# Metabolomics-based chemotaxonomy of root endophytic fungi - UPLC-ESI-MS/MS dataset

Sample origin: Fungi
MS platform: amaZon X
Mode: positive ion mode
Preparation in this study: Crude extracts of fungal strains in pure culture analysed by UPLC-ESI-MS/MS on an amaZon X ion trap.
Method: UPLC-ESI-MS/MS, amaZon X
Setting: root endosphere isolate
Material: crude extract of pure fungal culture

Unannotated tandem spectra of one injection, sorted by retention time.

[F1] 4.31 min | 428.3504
[221.0275,167] [261.9944,171] [265.0638,333] [285.1655,386] [289.9045,173] [291.0901,329] [302.1379,261] [330.9326,171] [335.0860,205] [340.1078,192] [356.0725,223] [369.0410,487] [370.0161,553] [371.1150,453] [372.1395,585] [381.0223,164] [382.0528,176] [382.9843,326] [384.0245,298] [384.9378,179] [387.0881,383] [395.9825,370] [409.1735,765] [410.1329,1000] [410.9162,277] [411.1525,394] [412.2276,342] [419.8697,207]

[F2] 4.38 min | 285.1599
[139.0687,378] [141.1532,55] [167.0461,130] [169.0951,166] [183.0557,1000] [191.0863,54] [195.0606,771] [196.0934,78] [197.0688,257] [205.0810,760] [206.0298,73] [207.0981,316] [213.1023,71] [219.0679,454] [220.0586,44] [221.0803,154] [223.0764,355] [224.0494,50] [225.0929,898] [226.0715,51] [235.0368,69] [237.1105,726] [238.1171,64] [249.0451,193] [253.0914,177] [265.0646,222] [267.0871,689] [268.0818,60]

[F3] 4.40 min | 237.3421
[118.0824,36] [133.1087,54] [137.1053,32] [139.0766,38] [141.0727,285] [143.1300,39] [149.0678,53] [159.0874,106] [161.0796,77] [163.1107,46] [175.0840,52] [177.0460,98] [179.0782,90] [191.1086,547] [192.0768,32] [193.0216,37] [195.0703,113] [205.0592,338] [207.0551,81] [209.0548,117] [218.1134,33] [219.0593,1000] [220.0628,51] [220.9865,34]

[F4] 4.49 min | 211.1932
[109.1303,112] [113.0526,32] [121.1461,37] [123.0730,107] [132.9983,107] [135.1685,121] [141.0953,144] [141.9885,74] [145.1430,53] [151.0596,203] [153.0546,132] [153.9901,52] [155.0674,76] [160.9906,74] [165.0346,117] [167.1674,69] [175.0097,106] [191.0707,131] [191.8338,48] [193.0773,1000] [194.0735,205]

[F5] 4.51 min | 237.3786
[125.0371,31] [131.1564,49] [139.1263,60] [141.0563,142] [149.1189,46] [159.1781,76] [160.1154,40] [161.1240,102] [163.0869,90] [177.0246,147] [191.0923,207] [192.1994,60] [193.0783,110] [195.0634,121] [196.0120,51] [205.0744,215] [206.1010,64] [207.0559,48] [209.0826,106] [219.0434,1000] [220.1480,75] [221.0442,51]

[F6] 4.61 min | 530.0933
[260.0773,140] [261.0444,205] [278.9354,122] [291.0408,122] [293.1262,122] [414.9900,913] [415.9408,213] [431.8689,100] [439.0438,202] [453.9930,396] [455.0110,970] [456.0475,135] [466.1015,97] [470.9987,102] [471.9704,852] [472.9788,209] [473.9113,107] [478.9688,436] [480.0005,235] [484.9257,119] [494.0284,879] [495.0020,108] [497.1649,104] [500.0062,135] [511.0293,136] [512.0100,839] [512.9998,1000] [514.0418,198]

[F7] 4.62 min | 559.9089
[252.9654,59] [276.9606,34] [291.0879,1000] [292.0898,168] [425.0954,35] [438.0440,32] [440.0469,166] [448.0998,51] [465.9953,62] [467.0597,36] [485.0392,38] [498.0142,50] [500.0295,79] [500.9879,39] [502.0120,119] [505.9852,120] [506.1320,46] [507.0160,43] [514.0048,43] [524.0731,107] [525.1183,40] [539.9878,64] [541.0394,115] [542.0148,196] [543.0061,173]

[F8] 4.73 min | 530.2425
[278.9929,188] [330.0887,48] [344.9221,58] [356.0461,68] [383.9685,71] [386.0240,125] [414.9497,856] [415.9502,226] [416.9194,54] [426.0094,80] [431.9503,50] [438.9271,147] [453.9966,287] [454.9772,1000] [456.0009,312] [457.0764,91] [466.0301,89] [471.9945,503] [472.9620,223] [479.0057,480] [479.9901,94] [485.0156,49] [494.0148,728] [494.9733,210] [496.9228,69] [512.0051,971] [512.9976,567] [514.0145,162]

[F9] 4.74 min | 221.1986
[111.0873,1000] [135.1310,135] [138.0848,71] [147.0528,93] [148.9591,66] [150.9592,60] [165.0162,132] [173.0212,34] [174.9311,71] [176.9901,44] [179.0789,205] [191.0262,123] [193.0495,609] [194.1778,75] [196.9900,39] [202.9906,102]

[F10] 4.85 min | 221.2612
[111.0873,1000] [113.0967,43] [121.1390,106] [137.0531,46] [147.0535,32] [150.9904,50] [153.0481,244] [161.1468,34] [163.1804,38] [165.1560,114] [175.0427,49] [176.9062,76] [177.0206,38] [179.0872,230] [181.0549,95] [191.0654,215] [193.0660,391] [194.0875,49] [201.1936,60]

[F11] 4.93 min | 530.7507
[252.9662,58] [261.0759,85] [269.1112,122] [270.1354,86] [291.0815,653] [292.1220,112] [329.8793,40] [395.1405,50] [414.9659,53] [416.9774,158] [441.0640,48] [454.9491,200] [456.0406,87] [457.0480,145] [472.0075,45] [474.0289,86] [481.0208,72] [493.9977,72] [495.0914,70] [496.0565,197] [512.0139,613] [513.0426,226] [514.0156,1000] [514.9250,41] [525.1525,99] [525.4120,56] [525.6658,49] [526.0665,37]

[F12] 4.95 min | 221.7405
[111.1059,120] [135.1365,38] [136.9282,38] [145.0216,68] [147.0140,100] [153.1196,35] [163.0351,48] [173.0877,82] [177.0842,112] [179.0952,270] [181.0970,51] [191.0020,158] [205.0816,1000]

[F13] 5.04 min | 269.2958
[111.1214,94] [141.0904,245] [161.0810,31] [165.1051,128] [175.1054,98] [177.0805,46] [179.1026,54] [181.0450,74] [191.1499,48] [195.0521,38] [205.1661,50] [207.0875,552] [208.0831,56] [209.1224,372] [210.0892,85] [219.0818,159] [225.0763,387] [233.0731,312] [251.1158,1000] [252.0983,101]

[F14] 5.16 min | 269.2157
[139.0867,146] [140.1271,39] [141.0931,238] [142.0790,35] [165.1133,135] [175.1181,56] [177.1282,33] [179.1101,71] [181.1078,79] [185.1011,69] [195.0934,37] [205.1139,156] [207.0741,506] [208.1096,72] [209.1354,431] [210.1348,64] [219.0844,172] [221.0811,114] [223.1658,70] [224.0645,41] [225.0980,305] [233.0984,293] [234.1235,41] [237.0694,60] [249.1128,96] [250.0855,40] [251.0573,1000] [252.1189,80]

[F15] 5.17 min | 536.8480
[251.0862,72] [267.1431,117] [269.1081,1000] [270.0881,118]

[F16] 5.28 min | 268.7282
[139.0917,269] [141.0853,223] [151.1251,45] [165.1246,99] [167.0565,179] [175.0939,52] [177.1382,46] [179.1094,92] [181.1723,97] [189.1099,33] [191.0709,34] [193.1347,39] [195.0419,56] [205.0724,97] [207.1101,480] [208.1556,83] [209.0908,299] [210.1136,58] [219.1092,150] [221.0759,52] [224.0524,124] [225.0601,1000] [226.1096,156] [233.1232,207] [237.1350,54] [249.0946,66] [251.0874,664] [252.1206,64]

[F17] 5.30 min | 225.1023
[111.0658,34] [113.0913,78] [125.1137,36] [135.0138,31] [137.0688,47] [141.0494,31] [147.0288,34] [153.0571,95] [165.0813,171] [166.1460,35] [167.0252,53] [175.0373,47] [177.1017,163] [179.1258,279] [180.1981,40] [181.0713,474] [182.0013,41] [183.1659,57] [191.1040,55] [192.0259,125] [192.7737,46] [193.1460,60] [195.0744,1000] [205.0927,337] [206.1508,73] [207.0731,276] [208.0021,44] [209.0648,875]

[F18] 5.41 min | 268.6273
[111.1409,123] [137.1509,39] [139.0472,162] [141.0868,378] [157.0863,98] [165.0858,102] [167.0587,92] [173.1150,63] [174.1104,47] [175.0847,79] [177.0776,68] [179.0739,41] [181.0795,100] [189.0762,39] [193.0850,81] [195.0638,88] [205.1497,100] [207.0847,438] [209.0940,564] [219.0575,226] [224.0409,49] [225.1044,519] [233.0838,327] [237.0410,55] [249.0496,130] [250.1567,48] [251.0854,1000] [252.1260,53]

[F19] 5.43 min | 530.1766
[247.0670,127] [261.0714,193] [278.8853,98] [291.0739,773] [292.1142,110] [305.0637,114] [414.9492,488] [415.9397,198] [416.9960,131] [438.9679,153] [454.0126,228] [454.9769,449] [456.0742,146] [457.0310,167] [471.9649,378] [473.0132,152] [479.0396,356] [479.9908,157] [484.1026,154] [485.0679,98] [487.1569,194] [494.0280,489] [494.9985,119] [496.1082,99] [511.1825,335] [512.0534,1000] [513.0565,929] [514.0304,377]

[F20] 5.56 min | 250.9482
[111.1097,55] [139.0710,255] [141.0456,292] [147.0060,40] [173.0931,36] [175.0962,123] [177.0937,39] [189.0773,117] [191.1061,48] [193.0587,43] [195.0531,43] [201.0450,37] [205.1132,490] [206.0343,40] [207.1063,248] [209.1021,353] [217.0301,86] [219.1231,217] [223.0408,101] [232.0852,49] [233.0608,1000] [234.0598,42]

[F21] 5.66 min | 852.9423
[398.3838,268] [399.3419,168] [706.3936,637] [706.5523,104] [707.4389,1000] [708.4232,552]

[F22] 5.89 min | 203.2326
[145.0447,337] [147.0207,496] [161.0218,528] [170.9911,856] [173.1785,1000]

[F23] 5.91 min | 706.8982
[376.9109,105] [398.3356,807] [399.3065,229] [400.3586,126] [441.1964,81] [444.9910,94] [451.1904,77] [455.0876,152] [467.0395,93] [560.3297,1000] [561.3328,834] [562.2361,174] [579.0783,109] [604.0701,108] [615.0521,83] [631.9193,138] [644.0881,107] [659.7520,92] [661.1873,202] [662.0432,138] [669.2490,94] [669.8553,84] [675.1179,79] [687.1356,304] [688.2733,300] [688.9467,252] [689.2133,145] [689.9372,90]

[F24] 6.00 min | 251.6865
[131.1719,80] [139.0605,1000] [140.1118,117] [141.0338,134] [145.1044,144] [149.1253,75] [157.1390,73] [159.1299,76] [161.0530,131] [163.1401,74] [167.0479,565] [168.0621,717] [169.1112,116] [173.1016,184] [175.0903,167] [177.0775,109] [181.0707,80] [189.0909,107] [191.1345,175] [193.0730,250] [201.0343,97] [205.1214,522] [207.0941,178] [209.0852,759] [210.1267,79] [233.0934,990] [234.0773,152] [235.0958,687]

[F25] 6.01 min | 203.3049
[142.1158,180] [145.0650,500] [147.0502,133] [160.0194,96] [175.1439,1000] [176.1156,857] [185.0825,126] [188.1151,351]

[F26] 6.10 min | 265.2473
[139.0579,91] [175.1481,60] [177.1089,49] [191.0635,38] [203.1036,1000] [204.1677,98] [218.9828,60] [247.0689,836] [248.0697,116]

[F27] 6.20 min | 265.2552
[135.1325,31] [139.0742,95] [175.1571,36] [177.0856,56] [191.1026,31] [203.0854,1000] [204.1320,122] [219.0255,32] [247.0472,773] [248.0861,116]

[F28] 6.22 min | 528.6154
[265.0974,209] [275.0934,1000] [276.1146,172] [511.1092,44]

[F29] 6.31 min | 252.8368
[139.0754,249] [141.0620,233] [145.1160,103] [147.1500,103] [149.1273,68] [157.1195,65] [159.1875,202] [165.1138,196] [167.0640,108] [169.0999,264] [175.0958,194] [177.1347,77] [181.1054,642] [189.0642,155] [191.1637,106] [193.0814,201] [203.0570,71] [205.0691,463] [206.1629,62] [207.1404,327] [208.1425,87] [209.1044,723] [219.0031,93] [223.1208,97] [233.0848,940] [234.0783,235] [235.1207,1000] [236.0961,124]

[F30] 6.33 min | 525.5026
[273.0972,1000] [274.0832,359] [275.0753,305] [276.0860,32] [508.2432,34]

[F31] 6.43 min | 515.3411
[203.1118,139] [233.0936,39] [251.1830,108] [285.0437,31] [287.1389,33] [329.0744,120] [330.1022,35] [399.1518,48] [425.1262,58] [451.2027,48] [453.1464,44] [469.2250,78] [470.2910,38] [471.1552,167] [472.2087,46] [479.1374,50] [497.1319,1000] [498.1570,333] [499.1407,59]

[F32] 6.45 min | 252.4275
[139.0677,252] [141.0671,446] [142.1441,75] [147.1537,86] [157.0402,79] [159.1048,78] [160.0761,86] [165.1124,125] [167.1012,140] [169.0925,167] [173.0455,88] [175.0952,221] [177.0303,95] [181.0393,481] [189.0785,106] [191.1239,61] [195.0364,67] [205.0598,988] [206.0515,226] [207.0905,253] [208.0746,60] [209.0822,1000] [210.1277,98] [219.0846,227] [223.0519,177] [233.0895,549] [234.0563,106] [235.0942,336]

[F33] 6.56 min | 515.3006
[251.1624,45] [287.0656,662] [288.0750,104] [289.0212,35] [373.1138,1000] [374.0930,179] [375.0924,41] [385.2070,36] [387.2779,49] [413.1432,130] [415.1448,72] [438.2007,36] [439.1826,30] [453.1499,55] [456.1526,71] [457.0963,197] [458.1254,55] [469.1790,63] [470.1663,56] [471.1226,102] [479.0863,38] [495.2072,85] [496.2491,85] [497.1703,723] [498.0851,201] [499.1154,125]

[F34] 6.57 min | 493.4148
[160.1412,51] [193.0585,36] [203.1115,1000] [204.1218,121] [211.0385,41] [229.0861,61] [247.0721,105] [265.0768,365] [266.0473,46] [273.0399,32] [393.1447,44] [431.0952,112] [437.1530,30] [449.1249,468] [450.1190,118] [457.1596,45] [473.1263,68] [474.2081,56] [475.1279,797] [476.1066,210] [477.1598,40]

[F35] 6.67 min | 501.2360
[163.0718,44] [203.0983,349] [204.0544,82] [219.0719,579] [219.9984,32] [247.0482,246] [249.1311,39] [251.0439,62] [265.0596,211] [266.0373,32] [273.0079,40] [439.1480,68] [442.2649,31] [453.1983,42] [457.0834,59] [464.1734,43] [465.1588,128] [482.0934,49] [482.2659,52] [483.0898,1000] [484.1588,237] [485.1619,89]

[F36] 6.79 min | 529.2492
[160.1167,54] [188.1422,49] [203.0918,710] [204.0986,123] [205.1039,31] [247.0316,80] [265.0900,1000] [266.0600,155] [467.1620,56] [494.1982,32] [511.0811,159] [512.1367,98] [513.1210,65]

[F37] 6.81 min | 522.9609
[221.1230,165] [251.1795,94] [269.0382,93] [273.1029,534] [274.0726,76] [289.0201,103] [301.0533,91] [405.1500,86] [407.1060,72] [423.2208,130] [441.1937,111] [443.1118,103] [450.1212,78] [452.1330,90] [459.1617,84] [464.1073,112] [467.1771,77] [469.1733,164] [475.3379,74] [478.1046,109] [485.1214,210] [486.1982,236] [487.2264,245] [488.2830,81] [503.1360,1000] [504.1620,819] [505.1852,612] [506.1909,650]

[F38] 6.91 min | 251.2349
[111.1388,83] [119.1206,39] [131.1722,31] [133.1726,78] [141.0705,1000] [142.1029,80] [147.1044,165] [157.1079,137] [158.0797,40] [165.0478,31] [174.0749,43] [175.1192,431] [176.0811,67] [177.0934,481] [178.1055,43] [189.1286,222] [191.0472,99] [209.1155,60] [219.0848,227]

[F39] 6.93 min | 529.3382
[203.0626,129] [204.0937,39] [247.1060,72] [265.1042,265] [269.0228,39] [273.0679,49] [279.1731,41] [415.0044,39] [454.9543,41] [465.1209,39] [467.1466,461] [468.1521,100] [469.1215,40] [470.0339,39] [473.0404,48] [482.0367,55] [484.1170,39] [485.1368,72] [491.2564,48] [492.1544,44] [493.1557,208] [494.1228,60] [495.1134,45] [509.3016,151] [510.1812,285] [511.1413,1000] [512.1187,514] [513.0912,139]

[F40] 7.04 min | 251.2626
[111.1312,79] [119.0753,71] [123.1393,48] [131.1566,54] [133.0766,39] [139.0574,72] [141.0845,1000] [142.0913,35] [147.1562,112] [157.1221,107] [173.0632,49] [175.0965,480] [176.1019,58] [177.1085,386] [178.0695,45] [179.0111,183] [189.0937,281] [191.0398,86] [195.1015,51] [201.0333,50] [205.0107,98] [207.1074,66] [208.0974,36] [209.1017,161] [219.0807,317] [232.1248,37] [233.0368,135] [235.1285,93]

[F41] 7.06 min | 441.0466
[209.1442,106] [221.1266,126] [243.1420,69] [257.1446,92] [267.1447,141] [281.1346,100] [285.1367,161] [301.1506,81] [305.1281,77] [353.1953,105] [363.2465,76] [375.2140,69] [377.2295,140] [382.1980,143] [383.1966,125] [393.2415,168] [395.2079,214] [397.1227,133] [403.2553,190] [404.1831,85] [405.2019,560] [406.1737,263] [409.1891,101] [411.2003,105] [421.2326,736] [422.1967,436] [423.2336,1000] [424.1934,772]

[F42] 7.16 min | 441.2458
[179.0067,96] [227.1096,95] [245.0893,71] [253.0805,101] [267.1491,60] [269.1780,76] [271.1410,247] [283.1621,66] [285.1648,110] [317.1604,60] [335.1653,122] [359.1366,75] [361.1364,162] [365.1127,60] [377.1914,163] [379.1687,216] [381.1353,212] [387.2367,107] [395.0977,141] [396.1215,68] [397.1752,166] [403.1675,95] [405.2166,494] [406.1898,159] [421.2026,306] [422.2434,166] [423.1975,1000] [424.2029,372]

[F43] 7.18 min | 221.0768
[105.1130,72] [107.1071,93] [123.1315,112] [125.0446,863] [126.0955,150] [131.0522,68] [133.1714,75] [135.1657,281] [137.1411,170] [145.0824,249] [147.1074,247] [156.8997,80] [157.1529,125] [159.0511,198] [161.0622,63] [163.0807,385] [164.0483,65] [165.0736,520] [166.0651,73] [173.0761,1000] [174.0929,107] [175.0854,700] [181.0528,186] [183.0733,457] [191.0744,159] [201.0580,698] [202.1370,110] [203.0508,119]

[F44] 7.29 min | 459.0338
[283.1646,74] [285.1898,89] [299.1129,59] [317.2457,54] [327.1765,81] [329.2056,63] [337.2433,137] [347.2020,95] [353.1599,74] [355.2338,71] [357.1823,52] [365.2199,940] [366.2213,369] [382.2355,51] [383.2144,678] [384.2234,190] [385.1848,57] [397.2151,58] [403.3462,87] [405.2713,193] [421.2297,309] [422.2216,146] [423.2625,394] [424.2432,98] [439.2266,1000] [440.2488,373] [441.2237,757] [442.2661,199]

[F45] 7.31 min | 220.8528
[111.0793,109] [121.9594,173] [125.0843,417] [129.1464,139] [133.0841,77] [137.0423,186] [145.0873,415] [146.9593,74] [149.1150,83] [157.0530,148] [158.9348,88] [163.0218,250] [165.0598,1000] [173.0857,451] [175.0794,603] [176.1774,89] [176.9974,341] [177.9753,70] [181.0844,178] [183.0609,542] [185.0296,192] [191.0449,430] [191.9086,91] [193.0844,133] [201.0669,553] [202.0758,234] [203.1882,199] [204.0553,118]

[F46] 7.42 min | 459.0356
[173.1270,68] [247.1915,66] [257.1015,97] [275.1101,75] [281.1261,68] [293.0973,63] [299.1371,78] [301.1815,79] [315.1629,77] [347.2060,62] [363.2222,67] [365.1959,102] [393.2761,65] [397.1812,64] [403.1863,120] [405.2774,320] [406.2409,68] [409.1960,344] [410.2523,134] [411.2681,114] [421.2352,476] [422.2863,189] [423.2656,461] [424.2615,141] [439.2375,1000] [440.2473,399] [441.2410,911] [442.2345,202]

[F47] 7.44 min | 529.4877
[160.0988,48] [188.0582,48] [203.0579,942] [204.0815,133] [247.0666,63] [265.0720,1000] [266.0493,161] [284.0551,32] [439.1792,36] [467.1636,42] [485.1284,133] [486.1784,48] [493.2024,36] [510.1125,55] [511.1314,312] [512.1601,109] [513.1429,98]

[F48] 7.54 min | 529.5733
[160.1621,54] [203.1162,657] [204.0614,57] [219.0619,37] [231.0731,42] [247.0800,86] [249.0647,144] [265.0524,762] [266.1514,48] [267.1212,37] [357.0839,32] [372.1556,31] [413.0911,35] [449.2010,36] [454.1238,34] [455.0999,38] [467.1698,78] [469.1049,51] [485.1208,145] [486.1377,77] [510.1885,167] [510.7346,32] [511.1511,390] [512.1998,166] [513.1320,1000]

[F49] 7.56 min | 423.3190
[175.1506,72] [177.0787,50] [215.0887,51] [235.0906,55] [268.1621,52] [279.1147,53] [283.0845,103] [284.0977,79] [293.1115,50] [307.1109,72] [311.1769,52] [317.1848,77] [321.0817,66] [325.1682,51] [335.1181,147] [341.1469,49] [353.1672,124] [361.1522,47] [377.2778,116] [379.2729,97] [387.1570,182] [388.3041,54] [394.2268,87] [395.1707,126] [404.1787,145] [405.2083,1000] [406.2515,246] [407.2515,101]

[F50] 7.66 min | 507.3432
[215.1078,43] [229.1442,34] [269.1802,328] [270.2461,41] [273.0532,62] [287.1746,94] [333.2261,40] [379.2332,87] [391.2617,186] [392.2236,84] [393.1457,34] [409.2745,1000] [410.2539,360] [411.3024,49] [426.3373,34] [427.2682,386] [428.2141,71] [446.9442,40] [453.1559,37] [463.2115,34] [470.0602,46] [471.1516,34] [478.2144,34] [488.1150,49] [489.1725,685] [490.1737,264] [491.2069,113]

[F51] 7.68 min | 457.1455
[231.0873,56] [235.0977,206] [236.1269,65] [243.1564,61] [247.1533,70] [259.1225,67] [261.1450,57] [271.1423,57] [281.1278,74] [297.1251,141] [315.0618,51] [375.2080,67] [381.1470,59] [385.1754,62] [391.2277,71] [393.1848,88] [401.2503,56] [403.2192,130] [407.1857,66] [409.1795,53] [411.2441,93] [419.1925,211] [421.2094,277] [422.2426,133] [437.2293,887] [438.2381,345] [439.2134,1000] [440.2357,248]
